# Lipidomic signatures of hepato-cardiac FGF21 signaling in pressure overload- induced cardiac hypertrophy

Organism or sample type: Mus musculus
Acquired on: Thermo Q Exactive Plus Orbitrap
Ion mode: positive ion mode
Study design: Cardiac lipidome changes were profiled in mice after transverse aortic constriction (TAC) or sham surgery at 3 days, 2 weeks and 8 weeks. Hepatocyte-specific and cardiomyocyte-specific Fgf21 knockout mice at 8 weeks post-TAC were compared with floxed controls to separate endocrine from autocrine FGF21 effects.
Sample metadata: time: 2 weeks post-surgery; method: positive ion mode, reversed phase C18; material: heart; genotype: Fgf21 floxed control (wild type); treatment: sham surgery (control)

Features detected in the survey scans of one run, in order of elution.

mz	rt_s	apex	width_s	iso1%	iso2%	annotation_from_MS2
928.832	932	2.2e6	10	-	-
896.764	934	5.7e8	6	54	11	TG 54:6, C57H98O6 [M+NH4]+
870.754	934	7.2e7	8	57	17
966.847	934	3.4e7	6	71	23
938.816	934	2.9e7	6	70	25
980.863	934	1.7e7	6	68	25
868.740	934	1.1e7	8	-	-
938.793	934	7.0e6	6	77	-
966.822	934	6.3e6	6	67	31
952.831	934	5.5e6	6	71	-
937.798	934	3.9e6	8	-	-
901.724	934	3.4e6	6	67	-
980.837	934	3.1e6	6	68	-
910.784	934	2.0e6	8	65	-
925.781	934	2.0e6	8	-	-
946.762	936	3.7e7	12	83	35
921.752	936	1.8e7	10	-	-
870.738	936	4.9e6	10	63	47
946.779	938	2.8e8	8	44	5
920.768	938	2.5e8	6	63	-
1016.863	938	1.6e7	8	72	-
990.847	938	1.5e7	14	70	-
988.832	938	1.4e7	8	71	-
962.816	938	1.3e7	6	69	-
1030.878	938	8.7e6	8	78	-
1004.862	938	7.8e6	8	66	-
999.819	938	7.8e6	18	-	-
896.750	938	3.2e6	20	-	-
1002.847	938	2.5e6	8	-	-
988.807	938	2.5e6	8	-	-
951.740	938	2.4e6	8	57	-
925.725	938	2.3e6	8	57	-
972.800	940	2.9e7	8	72	-
1014.847	940	3.7e6	8	66	72
577.519	940	3.0e6	10	37	-	C37H69O4+
1042.878	940	2.1e6	8	74	-
1056.894	940	1.8e6	8	82	-
1447.035	940	1.8e6	10	85	40
996.800	942	1.8e7	8	72	-	C63H107NNaO6+
884.770	942	1.1e7	10	60	18
1022.816	942	7.6e6	6	77	-	C67H108NO6+
858.755	942	6.4e6	6	59	16	TG 51:4, C54H96O6 [M+NH4]+
996.776	942	3.0e6	6	70	-
922.784	944	2.3e8	8	64	21
948.794	944	1.8e8	8	42	18
964.832	944	1.5e7	8	65	-
992.862	944	1.5e7	8	67	24
1018.878	944	1.3e7	8	72	25
1006.878	944	7.7e6	12	74	30
1032.894	944	7.5e6	8	74	29
908.770	944	5.1e6	8	63	-
977.835	944	4.3e6	8	62	-
927.741	944	2.5e6	8	62	-
953.755	944	2.1e6	8	71	-
882.755	944	2.0e6	6	-	-
990.822	944	2.0e6	14	-	-
992.835	944	2.0e6	8	69	-
1018.852	944	1.9e6	8	70	60
934.785	946	5.9e6	6	67	-	TG 57:8, C60H100O6 [M+NH4]+
960.800	946	3.3e6	8	64	-	TG 59:9, C62H102O6 [M+NH4]+
794.724	946	1.8e6	8	-	-
846.753	948	1.1e8	8	53	15	TG 50:3, C53H96O6 [M+NH4]+
820.739	948	2.3e7	6	55	15	TG 48:2, C51H94O6 [M+NH4]+
888.801	948	9.6e6	8	70	19	C56H106NO6+
1024.831	948	7.5e6	10	75	-
930.847	948	5.2e6	10	-	-
862.786	948	2.3e6	8	-	-
898.777	950	7.0e8	6	49	13
872.769	950	5.9e8	8	58	17
942.846	950	3.1e7	8	68	23
914.815	950	2.7e7	8	63	-
956.863	950	1.3e7	8	65	20
940.809	950	5.6e6	6	64	-
954.846	950	5.3e6	6	66	39
913.794	950	4.9e6	8	-	-
903.740	950	4.6e6	6	73	-
877.725	950	3.1e6	8	66	-
982.852	950	2.8e6	6	60	-
846.738	950	2.2e6	10	-	-
968.862	952	3.8e7	6	68	24
940.831	952	2.5e7	6	69	23
982.878	952	1.7e7	6	68	23
923.765	952	1.1e7	8	-	-
927.817	952	8.3e6	8	56	-
939.814	952	4.1e6	8	-	-
897.754	952	2.9e6	8	-	-
922.783	954	1.7e8	6	59	-
924.798	954	1.4e8	14	50	-	TG 56:6, C59H102O6 [M+NH4]+
948.798	954	1.1e8	8	64	-
896.771	954	7.0e7	6	62	-
974.815	954	5.3e7	6	68	-
992.862	954	1.2e7	14	69	-
966.847	954	1.1e7	14	65	70
964.831	954	1.0e7	6	68	-
974.792	954	9.9e6	6	71	-
1006.878	954	6.3e6	8	69	-
938.816	954	3.7e6	6	-	-
980.862	954	3.3e6	8	-	-
577.518	954	2.8e6	10	-	-	C37H69O4+
953.756	954	1.9e6	8	-	-
990.847	956	9.0e6	6	77	-
1018.878	956	7.0e6	12	74	-
1032.894	956	5.4e6	8	-	-
834.755	956	4.0e6	8	53	-	TG 49:2, C52H96O6 [M+NH4]+
1044.894	956	2.8e6	6	78	-
1058.910	956	2.2e6	14	68	-
886.786	959	1.6e7	8	60	19
860.770	959	1.4e7	6	59	18	TG 51:3, C54H98O6 [M+NH4]+
1000.830	959	7.4e6	14	69	-	TG 62:10, C65H106O6 [M+NH4]+
950.812	961	6.2e7	10	69	26
912.802	961	1.1e7	8	61	-
994.877	961	8.7e6	14	68	-
951.797	961	6.4e6	10	62	-
1020.893	961	6.2e6	10	65	-
1008.894	961	5.7e6	12	68	-
1034.909	961	4.2e6	10	71	-
977.811	961	3.2e6	6	-	-
1026.847	961	2.8e6	14	80	-	C67H112NO6+
929.756	961	2.1e6	12	61	-
955.771	961	1.9e6	8	68	-
1060.925	961	1.9e6	8	75	-
976.830	963	3.1e7	10	75	32	C63H110NO6+
906.791	963	9.0e6	6	-	-
936.802	963	5.6e6	12	67	-	TG 57:7, C60H102O6 [M+NH4]+
910.786	963	3.6e6	8	62	24
962.816	963	3.2e6	8	61	-	TG 59:8, C62H104O6 [M+NH4]+
1046.910	963	2.7e6	8	75	-
932.806	963	2.2e6	8	73	-
822.755	965	2.3e7	8	56	-	TG 48:1, C51H96O6 [M+NH4]+
932.863	965	3.8e6	10	63	21
796.739	965	3.6e6	8	50	-	TG 46:0, C49H94O6 [M+NH4]+
874.783	967	7.0e8	8	55	16
900.795	967	4.5e8	6	44	16
848.770	967	1.7e8	8	60	18	TG 50:2, C53H98O6 [M+NH4]+
901.784	967	5.3e7	12	-	-
944.862	967	3.3e7	8	64	20
916.831	967	2.7e7	8	65	-
970.878	967	2.6e7	8	64	23
942.847	967	1.8e7	10	64	32
958.879	967	1.3e7	8	67	24
890.817	967	7.0e6	8	64	29
601.519	967	6.6e6	8	47	-
927.797	967	6.0e6	10	-	-
930.847	967	4.6e6	8	61	-
575.503	967	4.3e6	8	-	-	C37H67O4+
942.824	967	3.8e6	10	58	-
956.862	967	3.6e6	8	72	49
905.756	967	3.1e6	12	70	27
879.740	967	3.0e6	8	-	-
972.858	967	2.5e6	6	-	-
984.867	967	1.9e6	10	64	-
926.812	969	1.8e8	8	55	22
996.894	969	1.3e7	8	67	-
984.894	969	1.1e7	10	69	24
968.863	969	1.1e7	8	75	-
1010.910	969	6.6e6	8	72	-
931.771	969	2.9e6	8	61	20
938.816	969	2.3e6	16	71	-
929.805	969	2.0e6	12	-	-
982.879	969	1.7e6	14	-	-
950.815	971	6.3e7	8	67	11
924.801	971	4.2e7	6	67	-
976.831	971	3.8e7	8	71	5
951.798	971	8.5e6	8	79	-
976.808	971	6.9e6	8	67	27
966.847	971	3.7e6	6	-	-
925.784	971	3.7e6	6	-	-
1034.910	971	3.5e6	6	75	-
1018.879	971	2.8e6	8	-	-
1008.894	971	2.4e6	8	-	-	C65H118NO6+
1046.910	971	2.1e6	12	82	-
1002.847	973	1.3e7	6	73	-	TG 62:9, C65H108O6 [M+NH4]+
994.879	973	5.5e6	13	68	30
1020.895	973	4.6e6	13	75	-
836.771	973	4.5e6	8	55	15	TG 49:1, C52H98O6 [M+NH4]+
888.801	975	2.5e7	8	61	-	TG 53:3, C56H102O6 [M+NH4]+
914.817	975	1.5e7	8	67	-
862.786	975	1.2e7	6	60	19	TG 51:2, C54H100O6 [M+NH4]+
1028.863	975	2.2e6	12	68	-	C65H115NNaO6+
978.846	977	2.3e7	10	69	31	C63H112NO6+
953.834	977	2.2e7	13	-	-
1022.909	977	4.3e6	13	67	-
940.833	977	3.9e6	8	-	-
1036.925	977	3.2e6	13	71	-
1048.926	977	2.6e6	8	67	-
979.828	977	1.9e6	8	38	-
1062.941	977	1.8e6	8	79	-
908.807	979	6.6e6	6	62	-
882.791	979	3.7e6	6	-	-
964.832	979	2.9e6	6	-	-
934.822	979	2.6e6	8	70	-
926.798	979	2.1e6	8	-	-
876.799	981	2.2e8	6	53	14	TG 52:2, C55H102O6 [M+NH4]+
850.785	981	1.1e8	6	56	16
824.770	981	1.6e7	6	55	-
918.848	981	1.4e7	8	63	-
946.878	981	1.4e7	6	67	24
960.894	981	8.1e6	8	67	24
892.832	981	8.1e6	6	59	18
577.518	981	5.3e6	6	37	-	C37H69O4+
934.878	981	4.1e6	8	67	23
603.534	981	3.5e6	6	40	-
918.826	981	2.7e6	6	-	-
902.814	983	2.1e8	8	59	20	TG 54:3, C57H104O6 [M+NH4]+
928.829	983	1.2e8	8	71	26
929.814	983	2.5e7	10	-	-
972.893	983	1.4e7	8	68	24
944.863	983	1.3e7	8	69	-
998.909	983	1.1e7	8	71	-
970.878	983	1.0e7	10	65	18
986.909	983	7.9e6	8	78	21
1012.925	983	6.7e6	10	69	24
933.787	983	2.3e6	10	79	26
931.818	983	2.0e6	12	-	-
907.772	983	1.9e6	8	91	-
970.854	983	1.8e6	8	-	-
944.840	983	1.7e6	8	-	-
954.845	985	3.9e7	8	69	25	TG 58:5, C61H108O6 [M+NH4]+
1004.862	985	9.4e6	10	76	-	TG 62:8, C65H110O6 [M+NH4]+
954.825	985	6.7e6	8	93	-
996.894	985	4.1e6	8	69	42
1024.924	985	3.4e6	10	71	-
910.821	985	3.1e6	8	67	-
884.807	985	2.4e6	8	64	-	C57H102O5 [M+NH4]+
1038.941	985	2.3e6	10	76	-
980.861	987	1.1e7	13	49	-
1030.878	987	2.8e6	8	78	-	C67H116NO6+
1020.894	987	2.7e6	8	-	-
890.817	989	6.6e6	9	65	-
864.801	989	3.4e6	9	61	-	C54H106NO6+
1022.910	989	2.3e6	11	64	-
1048.925	989	1.9e6	13	75	-
916.832	992	9.3e6	9	63	-	TG 55:3, C58H106O6 [M+NH4]+
1006.877	992	7.3e6	11	74	-
942.848	992	5.2e6	9	68	-
860.807	992	3.1e6	9	-	-
968.864	992	1.8e6	9	-	-
936.838	994	2.7e6	6	65	-
910.823	996	2.5e6	6	68	-
930.846	998	6.1e7	9	67	23
904.832	998	6.0e7	9	64	21
956.863	998	5.0e7	9	71	26	TG 58:4, C61H110O6 [M+NH4]+
878.817	998	3.7e7	9	60	17
852.802	998	8.2e6	9	54	-
972.895	998	6.1e6	9	69	-
946.879	998	6.1e6	9	61	-
998.910	998	5.9e6	9	71	-
1000.925	998	5.1e6	9	65	-
974.909	998	4.9e6	9	67	24
1026.941	998	4.8e6	9	74	-
1014.941	998	4.0e6	9	73	26
958.846	998	3.9e6	17	-	-
920.864	998	3.9e6	9	62	20	C58H114NO6+
1040.957	998	3.7e6	9	69	28
988.925	998	3.6e6	9	65	22
962.910	998	1.9e6	9	-	-
982.878	1000	1.1e7	9	70	-
1032.895	1000	2.9e6	9	76	-
938.852	1000	1.8e6	9	70	-	C61H112NO5+
918.849	1004	3.0e6	8	66	-	TG 55:2, C58H108O6 [M+NH4]+
1008.893	1004	2.8e6	12	52	-
944.864	1007	4.0e6	7	70	-
970.880	1007	2.0e6	8	69	-
964.869	1010	1.7e6	6	67	-
938.854	1011	1.8e6	4	59	-
958.879	1013	1.7e7	6	72	27
932.864	1013	1.7e7	6	68	23	C59H114NO6+
984.895	1013	1.4e7	6	72	29	TG 60:4, C63H114O6 [M+NH4]+
906.849	1013	9.1e6	6	64	20	TG 54:1, C57H108O6 [M+NH4]+
1000.926	1013	4.3e6	8	73	-
1028.957	1013	3.3e6	8	73	26
974.911	1013	3.2e6	6	69	-
1026.942	1013	2.7e6	7	74	9
1042.973	1013	2.6e6	8	77	28
1016.957	1013	2.2e6	6	68	24
1054.973	1013	2.0e6	6	76	-
1068.989	1013	1.8e6	6	71	31
948.896	1013	1.7e6	6	74	-
880.833	1014	2.6e6	5	59	-	TG 52:0, C55H106O6 [M+NH4]+
986.911	1025	5.8e6	7	71	27	TG 60:3, C63H116O6 [M+NH4]+
1012.927	1025	2.6e6	6	75	-
1028.959	1025	2.0e6	7	72	-
960.896	1026	5.6e6	7	68	24
934.880	1026	2.7e6	5	64	20
1002.943	1026	1.9e6	7	70	-
988.928	1039	2.0e6	5	71	24
1195.125	1048	2.9e6	4	92	40
1263.187	1062	1.0e7	4	100	48
1331.250	1074	3.5e6	3	105	54
332.331	1138	6.7e7	6	25	3
360.362	1138	3.0e7	6	27	3
304.299	1138	4.5e6	6	22	-	C21H38N [M]+
388.393	1138	2.8e6	7	29	-
203.223	1142	1.6e7	5	11	-	Spermine, C10H26N4 [M+H]+
184.181	1142	2.6e6	5	-	-	C10H22N3+
226.951	1143	2.0e6	13	-	-
